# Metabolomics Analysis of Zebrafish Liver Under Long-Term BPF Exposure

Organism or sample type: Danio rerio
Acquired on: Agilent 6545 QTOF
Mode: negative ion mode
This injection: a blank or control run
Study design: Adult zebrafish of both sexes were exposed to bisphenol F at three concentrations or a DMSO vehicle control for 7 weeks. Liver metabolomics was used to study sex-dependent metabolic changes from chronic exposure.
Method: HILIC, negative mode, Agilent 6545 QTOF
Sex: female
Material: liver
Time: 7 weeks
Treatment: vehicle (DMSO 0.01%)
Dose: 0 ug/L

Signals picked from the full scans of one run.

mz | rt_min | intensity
232.9 | 3.66 | 4.9e2
160.1 | 3.67 | 1.3e3
97.0 | 3.67 | 7.7e2
154.0 | 3.74 | 5.8e2
361.0 | 3.74 | 4.9e2
229.0 | 3.76 | 7.9e2
152.0 | 3.79 | 1.2e4
129.0 | 3.81 | 2.7e3
227.0 | 3.81 | 2.1e3
344.0 | 3.81 | 9.6e2
347.0 | 3.81 | 5.8e2
191.0 | 3.82 | 1.9e3
113.0 | 3.86 | 9.2e2
365.0 | 3.86 | 6.7e2
147.0 | 3.86 | 6.3e2
111.0 | 3.87 | 8.2e2
373.0 | 3.87 | 6.4e2
99.0 | 3.89 | 1.9e3
194.9 | 3.89 | 1.4e3
190.0 | 3.89 | 5.2e2
164.1 | 3.91 | 2.8e3
173.0 | 3.91 | 2.3e3
338.0 | 3.91 | 1.1e3
171.0 | 3.91 | 7.9e2
189.0 | 3.91 | 5.5e2
356.1 | 3.92 | 8.0e2
89.0 | 3.92 | 5.0e2
149.0 | 4.02 | 1.8e3
169.1 | 4.02 | 1.3e3
178.1 | 4.05 | 1.3e4
116.1 | 4.05 | 6.0e3
162.1 | 4.05 | 1.4e3
134.1 | 4.07 | 4.8e2
283.3 | 4.09 | 9.4e2
384.2 | 4.12 | 8.3e2
130.1 | 4.14 | 7.7e3
267.1 | 4.15 | 8.3e3
135.0 | 4.15 | 6.1e3
160.1 | 4.17 | 1.4e3
202.1 | 4.17 | 8.8e2
264.1 | 4.17 | 6.2e2
158.1 | 4.19 | 1.3e3
204.1 | 4.19 | 4.8e2
393.1 | 4.20 | 5.6e2
144.1 | 4.20 | 5.0e2
126.0 | 4.30 | 2.0e3
320.1 | 4.30 | 9.3e2
538.7 | 4.32 | 5.1e2
317.0 | 4.34 | 3.5e3
537.7 | 4.35 | 6.6e2
346.1 | 4.39 | 4.7e2
299.0 | 4.47 | 9.2e3
376.9 | 4.47 | 1.5e3
301.0 | 4.49 | 1.1e3
315.0 | 4.49 | 8.3e2
126.0 | 4.52 | 2.6e3
91.0 | 4.55 | 1.8e3
300.0 | 4.55 | 1.1e3
125.0 | 4.59 | 1.7e5
128.0 | 4.59 | 5.5e3
80.0 | 4.59 | 2.4e3
144.0 | 4.59 | 8.5e2
325.0 | 4.59 | 5.6e2
315.0 | 4.60 | 5.3e3
138.0 | 4.62 | 6.7e2
189.0 | 4.63 | 1.1e4
148.0 | 4.63 | 9.0e2
179.1 | 4.65 | 4.4e3
146.0 | 4.65 | 2.0e3
151.0 | 4.65 | 6.6e2
203.1 | 4.67 | 1.7e3
159.1 | 4.67 | 9.0e2
209.0 | 4.67 | 4.9e2
187.1 | 4.68 | 2.2e3
194.9 | 4.68 | 1.3e3
171.0 | 4.68 | 7.9e2
202.1 | 4.72 | 1.1e3
80.9 | 4.77 | 1.3e4
78.9 | 4.77 | 1.1e4
254.9 | 4.77 | 6.2e3
272.9 | 4.77 | 4.7e3
270.9 | 4.77 | 4.3e3
330.9 | 4.77 | 1.1e3
252.9 | 4.78 | 5.8e3
255.2 | 4.78 | 1.5e3
140.9 | 4.78 | 1.4e3
332.9 | 4.78 | 1.1e3
142.9 | 4.78 | 1.1e3
146.1 | 4.87 | 1.3e3
336.9 | 4.87 | 1.3e3
366.1 | 4.87 | 7.8e2
320.0 | 4.87 | 6.7e2
168.0 | 4.87 | 5.6e2
209.0 | 4.88 | 6.6e2
216.1 | 4.88 | 5.4e2
310.9 | 4.88 | 4.8e2
135.9 | 4.88 | 4.7e2
173.0 | 4.90 | 4.7e3
153.0 | 4.90 | 1.1e3
154.9 | 4.90 | 8.4e2
